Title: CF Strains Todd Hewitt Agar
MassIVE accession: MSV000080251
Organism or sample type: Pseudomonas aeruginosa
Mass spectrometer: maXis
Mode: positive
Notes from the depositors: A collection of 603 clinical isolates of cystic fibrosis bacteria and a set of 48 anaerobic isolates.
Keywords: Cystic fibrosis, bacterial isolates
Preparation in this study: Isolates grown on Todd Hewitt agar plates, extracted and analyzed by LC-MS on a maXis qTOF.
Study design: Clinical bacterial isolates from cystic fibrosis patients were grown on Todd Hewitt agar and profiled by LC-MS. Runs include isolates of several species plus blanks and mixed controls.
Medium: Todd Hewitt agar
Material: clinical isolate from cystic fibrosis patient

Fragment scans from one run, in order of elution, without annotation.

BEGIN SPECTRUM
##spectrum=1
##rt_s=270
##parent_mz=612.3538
(287.149 100)
(344.188 53)
(116.066 29)
(263.138 27)
(259.153 26)
(227.098 25)
(230.114 25)
(174.059 23)
(199.141 22)
(287.195 20)
(212.101 18)
(214.139 18)
(432.885 18)
(261.137 17)
END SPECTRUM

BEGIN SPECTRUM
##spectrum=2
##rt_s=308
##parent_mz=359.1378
(198.090 100)
(199.093 41)
(183.065 26)
(162.051 17)
(217.166 16)
(212.997 15)
(90.052 14)
(211.954 14)
(80.046 14)
(231.168 14)
(112.991 13)
(183.009 13)
(184.081 13)
(234.039 13)
END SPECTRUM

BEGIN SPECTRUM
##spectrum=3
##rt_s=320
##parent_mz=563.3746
(563.375 100)
(305.095 11)
(332.165 10)
(244.139 9)
(441.254 9)
(545.285 9)
(275.169 8)
(447.688 8)
(383.228 8)
(161.022 8)
(216.118 8)
(293.176 8)
(110.071 7)
(337.016 7)
END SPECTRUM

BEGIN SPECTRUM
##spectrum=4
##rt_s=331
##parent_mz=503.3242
(244.168 100)
(260.164 62)
(245.173 41)
(261.168 15)
(246.171 9)
(262.172 8)
(359.201 7)
(162.053 7)
(226.085 6)
(158.057 6)
(261.889 5)
(89.060 5)
(159.063 5)
(269.994 5)
END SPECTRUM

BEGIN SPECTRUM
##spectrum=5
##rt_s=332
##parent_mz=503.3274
(244.169 100)
(260.164 85)
(261.167 28)
(245.171 22)
(331.124 6)
(261.205 5)
(262.166 5)
(243.159 5)
(188.990 5)
(200.848 5)
(172.072 5)
(260.211 5)
(326.061 5)
(181.110 5)
END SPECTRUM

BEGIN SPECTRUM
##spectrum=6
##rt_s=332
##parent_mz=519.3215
(260.164 100)
(261.166 15)
(159.070 11)
(458.237 6)
(259.028 5)
(308.838 5)
(245.172 5)
(161.808 5)
(260.065 5)
(261.199 5)
(116.070 4)
(187.090 4)
(235.941 4)
(133.067 4)
END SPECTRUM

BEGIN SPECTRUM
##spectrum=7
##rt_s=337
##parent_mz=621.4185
(621.415 100)
(456.463 20)
(539.997 20)
(83.091 19)
(484.015 19)
(192.843 17)
(506.984 17)
(459.066 16)
(619.083 16)
(397.212 15)
(420.443 15)
(391.929 14)
(413.105 14)
(135.007 14)
END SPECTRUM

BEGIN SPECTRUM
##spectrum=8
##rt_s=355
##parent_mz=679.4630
(679.460 100)
(86.073 15)
(543.904 14)
(390.970 14)
(370.219 13)
(627.935 12)
(412.973 12)
(474.122 12)
(100.994 12)
(210.051 11)
(411.076 11)
(427.751 11)
(113.059 11)
(229.157 11)
END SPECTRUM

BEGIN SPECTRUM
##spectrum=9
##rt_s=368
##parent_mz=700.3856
(286.180 100)
(287.181 24)
(437.189 14)
(288.186 7)
(130.997 6)
(266.929 5)
(371.034 4)
(262.920 4)
(93.052 4)
(559.373 4)
(211.095 4)
(468.907 4)
(437.248 3)
(241.078 3)
END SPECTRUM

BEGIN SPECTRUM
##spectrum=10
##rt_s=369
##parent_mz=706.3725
(437.193 100)
(438.197 39)
(287.189 14)
(439.200 11)
(286.176 11)
(422.203 9)
(361.020 9)
(626.163 9)
(378.183 8)
(300.110 8)
(184.111 8)
(469.131 8)
(577.024 8)
(319.102 7)
END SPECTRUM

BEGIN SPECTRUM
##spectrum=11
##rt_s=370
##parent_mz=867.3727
(453.168 100)
(454.174 22)
(455.169 10)
(437.188 7)
(456.170 3)
(265.797 2)
(166.856 2)
(569.608 2)
(467.771 2)
(438.208 2)
(542.820 2)
(776.011 2)
(233.098 2)
(306.975 2)
END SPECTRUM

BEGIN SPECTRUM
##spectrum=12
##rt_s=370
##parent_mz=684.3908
(270.184 100)
(437.193 18)
(271.188 17)
(438.197 13)
(272.195 9)
(268.170 8)
(478.939 8)
(292.935 6)
(493.134 6)
(268.100 6)
(419.193 6)
(453.974 6)
(389.019 5)
(681.403 5)
END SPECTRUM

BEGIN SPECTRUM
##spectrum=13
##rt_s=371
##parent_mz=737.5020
(737.505 100)
(437.191 47)
(184.073 16)
(247.073 15)
(438.194 14)
(602.068 14)
(200.138 13)
(407.075 12)
(176.028 12)
(263.036 12)
(733.556 11)
(236.085 11)
(172.987 11)
(416.681 11)
END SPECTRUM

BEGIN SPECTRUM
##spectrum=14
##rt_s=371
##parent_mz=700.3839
(286.179 100)
(437.193 46)
(438.202 20)
(555.509 16)
(149.010 15)
(287.183 14)
(314.075 14)
(459.484 14)
(241.028 14)
(359.428 14)
(426.022 13)
(460.443 13)
(507.240 13)
(201.127 13)
END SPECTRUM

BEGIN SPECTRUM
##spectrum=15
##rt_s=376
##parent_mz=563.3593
(294.180 100)
(292.165 62)
(293.168 18)
(295.185 12)
(284.200 7)
(310.177 6)
(289.202 5)
(312.188 4)
(272.206 4)
(296.187 4)
(270.912 3)
(293.993 3)
(202.123 3)
(352.992 3)
END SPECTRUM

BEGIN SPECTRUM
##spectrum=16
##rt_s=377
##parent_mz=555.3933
(272.201 100)
(284.200 97)
(270.184 63)
(288.194 53)
(285.204 42)
(271.177 11)
(244.211 9)
(273.200 9)
(130.159 8)
(249.013 8)
(403.457 8)
(189.964 7)
(285.142 7)
(328.953 7)
END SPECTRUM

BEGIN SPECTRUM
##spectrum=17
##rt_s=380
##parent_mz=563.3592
(294.183 100)
(292.163 31)
(293.169 27)
(295.186 27)
(273.201 12)
(288.193 12)
(254.080 11)
(140.002 9)
(227.028 9)
(293.024 9)
(312.190 9)
(314.904 9)
(191.073 8)
(561.189 8)
END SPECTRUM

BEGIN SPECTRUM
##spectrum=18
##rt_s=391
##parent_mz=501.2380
(353.163 100)
(335.153 97)
(409.187 81)
(317.140 71)
(336.155 39)
(337.161 27)
(354.162 27)
(98.057 17)
(162.076 15)
(163.075 15)
(241.068 15)
(334.987 15)
(261.102 14)
(241.037 14)
END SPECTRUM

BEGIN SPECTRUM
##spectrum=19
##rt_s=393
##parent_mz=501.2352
(335.152 100)
(409.189 74)
(353.166 56)
(410.196 27)
(317.144 26)
(354.167 24)
(318.148 21)
(335.191 17)
(336.156 17)
(337.173 11)
(228.982 11)
(408.717 11)
(278.086 10)
(242.084 10)
END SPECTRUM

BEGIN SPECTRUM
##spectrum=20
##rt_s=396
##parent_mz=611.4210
(298.216 100)
(314.210 39)
(299.215 20)
(301.130 15)
(230.115 13)
(318.184 13)
(316.219 11)
(399.121 11)
(216.095 11)
(231.946 9)
(523.114 9)
(353.169 9)
(80.868 9)
(238.955 9)
END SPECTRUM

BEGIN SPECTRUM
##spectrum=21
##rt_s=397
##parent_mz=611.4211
(314.211 100)
(298.216 65)
(316.216 18)
(299.219 17)
(179.910 16)
(277.105 14)
(466.164 14)
(178.043 13)
(278.116 13)
(250.099 13)
(463.203 13)
(123.080 13)
(195.000 13)
(257.169 13)
END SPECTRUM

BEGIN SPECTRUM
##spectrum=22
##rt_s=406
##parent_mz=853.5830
(853.586 100)
(774.139 16)
(176.128 14)
(338.939 14)
(604.890 13)
(233.174 13)
(551.510 13)
(175.130 12)
(227.202 12)
(698.503 12)
(268.995 12)
(765.116 12)
(274.975 11)
(429.154 11)
END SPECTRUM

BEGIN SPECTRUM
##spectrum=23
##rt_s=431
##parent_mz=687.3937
(687.395 100)
(541.340 31)
(395.280 31)
(396.280 24)
(360.334 16)
(547.474 16)
(211.130 15)
(446.979 14)
(166.972 14)
(390.185 14)
(460.338 13)
(359.203 13)
(174.040 12)
(438.147 12)
END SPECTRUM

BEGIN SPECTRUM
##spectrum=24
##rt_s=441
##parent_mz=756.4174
(721.372 100)
(722.380 30)
(119.090 15)
(229.124 14)
(275.209 14)
(213.061 14)
(491.171 13)
(512.947 13)
(265.100 13)
(341.131 13)
(622.338 13)
(248.072 13)
(525.220 12)
(541.288 12)
END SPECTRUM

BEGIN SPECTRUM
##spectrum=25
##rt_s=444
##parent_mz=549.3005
(379.170 100)
(380.175 26)
(233.110 18)
(104.992 11)
(381.177 8)
(363.203 7)
(247.209 7)
(202.112 6)
(319.233 6)
(309.981 6)
(380.072 6)
(333.134 6)
(331.192 6)
(381.220 5)
END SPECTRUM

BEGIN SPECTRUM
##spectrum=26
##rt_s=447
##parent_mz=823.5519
(527.318 100)
(528.322 49)
(284.095 13)
(734.034 13)
(821.511 11)
(524.472 10)
(562.309 9)
(171.130 9)
(702.201 9)
(428.038 9)
(89.059 9)
(547.056 9)
(740.982 9)
(451.038 9)
END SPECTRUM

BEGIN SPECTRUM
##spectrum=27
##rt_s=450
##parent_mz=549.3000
(379.170 100)
(380.174 20)
(233.111 19)
(549.300 9)
(104.991 9)
(379.240 7)
(380.417 6)
(125.026 6)
(378.333 5)
(215.099 5)
(215.134 5)
(487.287 5)
(351.138 5)
(105.014 5)
END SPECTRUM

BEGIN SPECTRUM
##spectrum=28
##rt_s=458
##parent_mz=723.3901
(525.231 100)
(526.233 30)
(723.390 30)
(553.260 20)
(479.979 17)
(252.043 15)
(418.030 14)
(233.104 14)
(317.148 14)
(527.351 14)
(173.024 14)
(104.994 14)
(393.225 14)
(444.263 14)
END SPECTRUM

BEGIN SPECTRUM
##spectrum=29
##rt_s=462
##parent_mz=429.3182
(429.318 100)
(224.969 17)
(335.235 17)
(152.062 14)
(397.332 14)
(98.974 14)
(199.167 13)
(341.044 12)
(216.119 12)
(271.122 12)
(245.144 12)
(263.052 12)
(301.113 12)
(123.122 11)
END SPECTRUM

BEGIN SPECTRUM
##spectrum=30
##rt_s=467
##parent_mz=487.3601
(487.358 100)
(209.138 14)
(151.075 11)
(442.869 11)
(314.276 10)
(139.014 10)
(399.172 10)
(287.041 10)
(375.173 9)
(419.242 9)
(213.017 9)
(258.813 9)
(373.228 8)
(153.820 8)
END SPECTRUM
